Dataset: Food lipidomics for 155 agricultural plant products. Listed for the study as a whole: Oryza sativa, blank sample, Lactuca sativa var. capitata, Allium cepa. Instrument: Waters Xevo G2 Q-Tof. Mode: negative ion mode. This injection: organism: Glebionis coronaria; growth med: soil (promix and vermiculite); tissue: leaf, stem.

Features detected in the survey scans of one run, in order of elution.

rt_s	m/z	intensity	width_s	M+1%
419	100.934	6.5e2	2	-
419	951.527	2.9e2	2	-
419	937.533	4.8e2	2	-
419	939.524	1.7e2	2	-
419	320.708	2.8e2	2	-
419	1467.924	2.4e2	5	114
420	758.447	2.1e2	2	-
420	693.458	6.3e2	6	-
420	199.806	3.6e2	3	-
421	669.446	5.2e2	4	-
421	643.567	3.0e2	4	-
421	802.573	2.3e2	2	-
421	134.036	1.4e2	3	-
421	696.468	5.3e2	4	-
421	545.498	4.0e2	2	-
422	1469.925	1.9e2	2	-
422	691.442	1.7e2	4	-
422	794.613	6.3e2	2	-
422	793.614	5.9e2	3	-
422	322.718	2.5e2	2	-
422	783.585	2.0e2	2	-
422	148.049	1.5e2	4	-
422	747.599	1.4e2	3	-
422	197.810	4.3e2	11	-
422	1449.989	4.3e2	6	-
422	826.573	2.2e2	3	-
422	938.534	2.0e2	3	-
423	842.598	2.6e2	6	-
423	137.009	2.1e2	2	-
424	139.013	3.6e2	4	-
424	599.550	1.8e2	3	-
424	870.618	1.5e2	4	-
424	1467.918	1.5e2	3	-
424	320.725	1.4e2	3	-
424	561.520	2.8e2	3	-
425	672.461	5.4e2	3	-
425	127.049	2.9e2	3	-
426	123.057	2.9e2	2	-
426	219.846	2.9e2	4	-
426	1027.764	3.6e2	6	92
